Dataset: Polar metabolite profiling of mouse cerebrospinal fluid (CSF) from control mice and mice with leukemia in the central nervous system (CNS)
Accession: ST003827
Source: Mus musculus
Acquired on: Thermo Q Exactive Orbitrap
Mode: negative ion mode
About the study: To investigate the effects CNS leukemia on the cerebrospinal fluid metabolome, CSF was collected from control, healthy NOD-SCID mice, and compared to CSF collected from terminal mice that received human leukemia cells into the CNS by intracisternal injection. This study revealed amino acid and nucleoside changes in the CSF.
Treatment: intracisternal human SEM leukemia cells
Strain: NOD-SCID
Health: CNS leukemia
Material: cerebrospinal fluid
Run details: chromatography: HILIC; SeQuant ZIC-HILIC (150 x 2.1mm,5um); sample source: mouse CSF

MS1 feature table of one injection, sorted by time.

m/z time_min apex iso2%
291.036 12.62 1.6e6 -
410.095 12.62 7.0e5 -
110.991 12.62 6.6e5 -
156.001 12.62 6.3e5 -
122.991 12.62 5.6e5 -
177.004 12.62 5.3e5 -
277.020 12.62 5.1e5 -
300.037 12.62 5.0e5 -
336.066 12.62 5.0e5 -
156.996 12.62 4.9e5 -
108.004 12.65 2.9e6 -
136.994 12.65 1.8e6 -
458.903 12.65 1.5e6 -
125.007 12.65 1.5e6 -
154.966 12.65 1.4e6 -
154.996 12.65 8.8e5 -
309.036 12.65 8.7e5 -
375.058 12.65 6.5e5 -
352.053 12.65 6.5e5 -
135.986 12.65 6.4e5 -
273.062 12.65 6.0e5 -
278.052 12.65 5.4e5 -
423.079 12.65 5.1e5 -
117.019 12.68 5.7e6 -
91.040 12.68 4.6e6 -
107.999 12.68 2.3e6 -
108.992 12.68 1.8e6 -
197.996 12.68 1.3e6 -
154.003 12.68 1.1e6 -
197.978 12.68 1.1e6 -
197.979 12.68 1.1e6 -
125.002 12.68 1.0e6 -
125.995 12.68 7.6e5 -
460.901 12.68 7.2e5 -
345.047 12.68 5.8e5 -
219.176 12.68 5.3e5 -
330.047 12.71 2.8e6 1
360.004 12.71 1.1e6 -
200.986 12.73 6.9e5 -
130.999 12.76 1.3e6 -
168.013 12.76 9.9e5 -
76.970 12.76 8.7e5 -
96.977 12.76 5.3e5 -
304.032 12.78 1.5e6 -
257.030 12.78 6.3e5 -
96.970 12.79 4.0e6 -
461.058 12.79 2.0e6 -
201.004 12.79 1.3e6 -
317.052 12.79 9.2e5 -
372.058 12.79 6.0e5 -
260.041 12.79 5.3e5 -
219.015 12.81 4.7e6 -
349.042 12.81 2.7e6 -
270.992 12.81 2.0e6 -
387.058 12.81 1.6e6 -
297.026 12.81 1.1e6 -
289.020 12.81 1.1e6 -
229.959 12.81 7.9e5 -
154.004 12.81 6.7e5 -
185.009 12.81 5.0e5 -
331.031 12.86 1.8e6 -
512.956 12.89 4.8e5 -
265.020 12.91 5.8e5 -
96.970 12.92 3.5e6 -
261.025 12.97 1.4e6 -
118.987 12.97 7.4e5 -
221.030 12.97 7.1e5 -
172.025 12.97 6.4e5 -
134.994 12.97 4.8e5 -
117.986 13.00 2.1e6 -
259.010 13.00 6.4e5 -
278.980 13.00 5.7e5 -
216.015 13.06 1.8e6 -
257.982 13.06 1.2e6 -
512.956 13.06 1.2e6 -
237.008 13.06 9.8e5 -
256.955 13.06 5.8e5 -
197.979 13.06 5.1e5 -
96.970 13.08 3.6e6 -
204.034 13.11 8.3e5 -
248.024 13.14 1.3e6 -
75.009 13.16 3.7e6 -
235.010 13.19 3.9e6 -
361.042 13.19 2.8e6 -
353.037 13.19 7.6e5 -
320.063 13.19 5.1e5 -
276.073 13.19 5.0e5 -
306.986 13.21 5.1e6 9
364.991 13.21 1.7e6 -
257.982 13.21 1.3e6 -
426.938 13.21 8.7e5 -
335.043 13.21 5.5e5 -
259.985 13.21 5.2e5 -
197.996 13.22 5.3e5 -
219.015 13.24 1.4e6 -
301.021 13.24 1.3e6 -
330.047 13.24 5.5e5 -
239.020 13.26 2.7e6 -
271.010 13.27 1.5e6 -
145.098 13.27 1.1e6 -
